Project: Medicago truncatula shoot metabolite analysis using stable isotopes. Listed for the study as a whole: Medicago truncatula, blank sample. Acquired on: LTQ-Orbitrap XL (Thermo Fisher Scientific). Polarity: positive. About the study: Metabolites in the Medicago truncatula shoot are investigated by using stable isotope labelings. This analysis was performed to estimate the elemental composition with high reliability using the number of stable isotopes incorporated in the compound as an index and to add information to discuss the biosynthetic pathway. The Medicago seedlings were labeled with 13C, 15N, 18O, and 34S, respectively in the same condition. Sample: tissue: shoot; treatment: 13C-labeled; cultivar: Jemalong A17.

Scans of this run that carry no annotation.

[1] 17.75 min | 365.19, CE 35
strong (>30%): 330.09 348.13 312.10 347.32 240.22 320.23
medium (5-30%): 321.29 329.20 258.02 311.30 346.63 355.66 356.51 319.25

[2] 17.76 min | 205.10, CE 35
strong (>30%): 188.03
medium (5-30%): 189.12

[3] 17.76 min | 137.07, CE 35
strong (>30%): 89.99
medium (5-30%): 95.03 120.07
weak (<5%): 118.88 91.11 81.04

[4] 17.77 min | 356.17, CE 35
strong (>30%): 340.25
medium (5-30%): 339.27

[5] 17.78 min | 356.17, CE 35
strong (>30%): 339.29
medium (5-30%): 338.26

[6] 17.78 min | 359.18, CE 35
strong (>30%): 341.26
medium (5-30%): 340.44 359.21

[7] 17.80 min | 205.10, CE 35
strong (>30%): 188.06
medium (5-30%): 189.12

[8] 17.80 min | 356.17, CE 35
strong (>30%): 340.28
medium (5-30%): 339.28

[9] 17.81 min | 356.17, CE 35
strong (>30%): 339.30
medium (5-30%): 338.35
weak (<5%): 356.48

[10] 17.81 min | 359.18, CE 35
strong (>30%): 341.32
medium (5-30%): 340.43 359.30

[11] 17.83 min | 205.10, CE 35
strong (>30%): 188.12
medium (5-30%): 189.14

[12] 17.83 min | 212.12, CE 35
strong (>30%): 197.12

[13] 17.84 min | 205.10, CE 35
strong (>30%): 189.14
weak (<5%): 188.25

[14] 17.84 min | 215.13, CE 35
strong (>30%): 198.16

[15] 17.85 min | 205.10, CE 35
strong (>30%): 188.10
medium (5-30%): 189.09

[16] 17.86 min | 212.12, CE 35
strong (>30%): 197.14

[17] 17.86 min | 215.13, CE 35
strong (>30%): 198.16

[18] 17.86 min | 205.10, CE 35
strong (>30%): 189.06
medium (5-30%): 188.23

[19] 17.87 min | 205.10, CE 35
strong (>30%): 188.09
medium (5-30%): 189.18

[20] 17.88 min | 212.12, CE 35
strong (>30%): 197.14

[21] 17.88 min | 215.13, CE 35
strong (>30%): 198.17

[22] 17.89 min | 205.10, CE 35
strong (>30%): 189.11
weak (<5%): 188.10

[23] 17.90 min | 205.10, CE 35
strong (>30%): 188.10
medium (5-30%): 189.10

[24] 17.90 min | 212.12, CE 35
strong (>30%): 197.17

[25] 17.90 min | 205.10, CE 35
strong (>30%): 189.12
medium (5-30%): 188.42

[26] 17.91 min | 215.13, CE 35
strong (>30%): 198.12

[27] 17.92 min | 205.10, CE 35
strong (>30%): 188.10
medium (5-30%): 189.13

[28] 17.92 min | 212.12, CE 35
strong (>30%): 197.13

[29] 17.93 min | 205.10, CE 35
strong (>30%): 189.05

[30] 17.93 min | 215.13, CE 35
strong (>30%): 198.09

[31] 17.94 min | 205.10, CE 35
strong (>30%): 188.09
medium (5-30%): 189.20

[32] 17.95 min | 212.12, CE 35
strong (>30%): 197.20

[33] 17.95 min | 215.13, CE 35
strong (>30%): 198.14

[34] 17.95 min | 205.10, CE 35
strong (>30%): 189.13
weak (<5%): 188.24

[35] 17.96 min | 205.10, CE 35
strong (>30%): 188.06
medium (5-30%): 189.19

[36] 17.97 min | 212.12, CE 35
strong (>30%): 197.12

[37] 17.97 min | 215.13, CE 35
strong (>30%): 198.12

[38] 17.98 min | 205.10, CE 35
strong (>30%): 189.03

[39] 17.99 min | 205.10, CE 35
strong (>30%): 188.07
medium (5-30%): 189.09

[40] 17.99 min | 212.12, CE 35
strong (>30%): 197.12

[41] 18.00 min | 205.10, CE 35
strong (>30%): 189.09

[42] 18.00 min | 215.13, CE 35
strong (>30%): 198.12

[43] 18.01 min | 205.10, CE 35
strong (>30%): 188.10
medium (5-30%): 189.19

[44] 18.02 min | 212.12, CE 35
strong (>30%): 197.18

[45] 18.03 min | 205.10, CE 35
strong (>30%): 189.09

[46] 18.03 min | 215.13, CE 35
strong (>30%): 198.15

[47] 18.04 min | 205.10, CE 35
strong (>30%): 188.06
medium (5-30%): 189.03

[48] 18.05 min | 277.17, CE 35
strong (>30%): 260.20
medium (5-30%): 217.18 114.04 115.05 218.25
weak (<5%): 147.06 235.18

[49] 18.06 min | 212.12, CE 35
strong (>30%): 197.11

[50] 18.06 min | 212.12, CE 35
strong (>30%): 196.08
weak (<5%): 195.09

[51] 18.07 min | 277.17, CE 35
strong (>30%): 260.22
medium (5-30%): 217.16 114.06 261.31 115.14 218.27 147.01
weak (<5%): 235.17

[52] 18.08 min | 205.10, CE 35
strong (>30%): 188.12

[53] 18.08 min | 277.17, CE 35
strong (>30%): 261.18
medium (5-30%): 218.20 115.11 114.06
weak (<5%): 219.29 236.18 217.24 148.16

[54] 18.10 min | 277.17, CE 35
strong (>30%): 260.25
medium (5-30%): 217.23 114.07 261.24 218.21 115.15 147.08
weak (<5%): 235.16

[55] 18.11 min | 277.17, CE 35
strong (>30%): 261.12
medium (5-30%): 218.29 115.06 114.08 219.22
weak (<5%): 217.32 236.26

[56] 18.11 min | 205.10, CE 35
strong (>30%): 188.09

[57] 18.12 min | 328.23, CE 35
strong (>30%): 283.22
weak (<5%): 310.14

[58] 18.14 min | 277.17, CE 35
strong (>30%): 260.19
medium (5-30%): 217.20 114.05 261.21 115.07 218.20 147.08
weak (<5%): 235.16

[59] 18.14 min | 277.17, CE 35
strong (>30%): 261.13
medium (5-30%): 218.24 115.09 114.05
weak (<5%): 219.24 217.22 236.22 147.05

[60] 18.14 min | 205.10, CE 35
strong (>30%): 188.07

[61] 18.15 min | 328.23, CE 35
strong (>30%): 283.19
weak (<5%): 310.12

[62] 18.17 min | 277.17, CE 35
strong (>30%): 260.22
medium (5-30%): 217.21 114.06 261.22 218.20 115.09 147.16
weak (<5%): 235.18

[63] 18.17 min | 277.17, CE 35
strong (>30%): 261.16
medium (5-30%): 218.25 115.15 114.08 219.20
weak (<5%): 217.27 236.19 148.07

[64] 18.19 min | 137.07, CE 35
strong (>30%): 90.09
medium (5-30%): 120.01
weak (<5%): 95.00 91.12 118.96

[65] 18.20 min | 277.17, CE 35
strong (>30%): 260.22
medium (5-30%): 217.20 114.07 261.22 218.23 115.03 147.11
weak (<5%): 235.16

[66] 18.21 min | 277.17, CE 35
strong (>30%): 261.24
medium (5-30%): 218.23 115.06 114.07 260.40 219.18 217.33
weak (<5%): 236.20 148.17 116.18 147.01

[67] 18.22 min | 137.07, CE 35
strong (>30%): 90.01
medium (5-30%): 120.03 95.06
weak (<5%): 118.87 81.08 90.99

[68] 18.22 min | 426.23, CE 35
strong (>30%): 408.71 381.25
medium (5-30%): 246.98 391.15 408.07 390.41 228.90 373.04 417.16 382.07 379.97 371.92
weak (<5%): 342.17 345.22

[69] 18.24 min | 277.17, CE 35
strong (>30%): 260.20
medium (5-30%): 217.21 114.07 261.25 218.24 115.07 147.04 235.15

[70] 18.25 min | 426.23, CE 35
strong (>30%): 408.86 408.13 390.76 381.23
medium (5-30%): 382.32 246.85 417.50 344.56 380.02 372.76 155.99 363.48 416.64 342.48

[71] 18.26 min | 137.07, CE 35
strong (>30%): 90.00
medium (5-30%): 119.97 94.94
weak (<5%): 118.90 81.04 109.09

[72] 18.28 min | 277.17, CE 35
strong (>30%): 260.20
medium (5-30%): 217.23 261.26 259.53 114.06 218.23 115.11 235.03 231.02 256.08 147.02
weak (<5%): 262.27 268.40 236.07

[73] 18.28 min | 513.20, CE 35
strong (>30%): 496.26 495.16 377.15
medium (5-30%): 481.33 306.21 289.19 494.36 272.13 170.06 305.18 480.40 208.16 478.22 356.20

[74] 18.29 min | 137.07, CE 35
strong (>30%): 90.02
medium (5-30%): 120.05 95.08
weak (<5%): 118.98 80.98 90.97 109.11

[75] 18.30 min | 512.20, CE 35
strong (>30%): 495.21 494.42 377.16
medium (5-30%): 480.27 305.16 493.41 288.12 273.21 479.25 287.37 355.17 304.09 477.23 170.05

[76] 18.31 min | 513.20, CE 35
strong (>30%): 496.25 495.37 494.46 497.26 377.15 481.28
medium (5-30%): 306.09 289.11 378.18 480.31 305.13 274.26 288.12 272.18

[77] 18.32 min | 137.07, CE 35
strong (>30%): 89.97
medium (5-30%): 120.10 94.93
weak (<5%): 118.93 125.21 91.09 81.00 116.24

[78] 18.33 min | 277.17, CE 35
strong (>30%): 260.28
medium (5-30%): 114.04 217.19 259.31 115.09 218.19 261.30 235.17 147.03
weak (<5%): 269.32

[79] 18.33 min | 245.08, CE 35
strong (>30%): 229.12
weak (<5%): 124.13

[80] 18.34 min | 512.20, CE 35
strong (>30%): 495.22 494.32
medium (5-30%): 377.11 480.35 305.23 288.17 493.47 273.21 477.24 355.19 271.19 304.14 170.15 328.26

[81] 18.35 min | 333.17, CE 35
strong (>30%): 297.98 297.07 298.95
medium (5-30%): 238.13 237.12 239.10 255.07 296.40 256.01 280.24 279.10 281.23 257.04
weak (<5%): 315.31

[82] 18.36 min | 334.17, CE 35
strong (>30%): 299.13 298.43
medium (5-30%): 239.19 281.19 257.04 238.35
weak (<5%): 316.22 289.19 324.99

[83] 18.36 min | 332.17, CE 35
strong (>30%): 296.94 236.99
medium (5-30%): 279.16 255.09
weak (<5%): 314.26 254.37

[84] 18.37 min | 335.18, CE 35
strong (>30%): 300.05
medium (5-30%): 299.30 240.20 258.10 282.12 317.14 290.18 304.91 239.40 291.35
weak (<5%): 318.21 108.04 257.23 289.16

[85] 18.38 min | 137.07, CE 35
strong (>30%): 90.01
medium (5-30%): 120.09 95.08
weak (<5%): 118.97 116.18 91.00 81.09

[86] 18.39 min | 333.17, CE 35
strong (>30%): 298.03 297.03 299.04
medium (5-30%): 238.02 237.13 239.12 296.37 280.11 256.06 255.12 279.12 281.10 257.14
weak (<5%): 315.32

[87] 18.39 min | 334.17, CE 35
strong (>30%): 298.99 238.97
medium (5-30%): 298.27 281.26 257.06
weak (<5%): 316.26 256.21 325.27 289.19

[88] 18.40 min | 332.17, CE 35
strong (>30%): 296.97 236.93
medium (5-30%): 254.89 279.11 314.34

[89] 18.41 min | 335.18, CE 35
strong (>30%): 299.99
medium (5-30%): 240.10 299.30 317.05 282.15 290.26 258.22 304.93 291.22 239.33
weak (<5%): 325.78 257.39 318.08 108.07

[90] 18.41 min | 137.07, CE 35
strong (>30%): 89.99
medium (5-30%): 95.08 119.97 118.87
weak (<5%): 91.02 81.12 109.01 125.19

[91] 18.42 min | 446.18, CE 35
strong (>30%): 132.11 133.06 131.08
medium (5-30%): 430.38 429.34 316.14 402.22 130.04 317.14 403.37 431.27 171.25 318.14
weak (<5%): 401.20
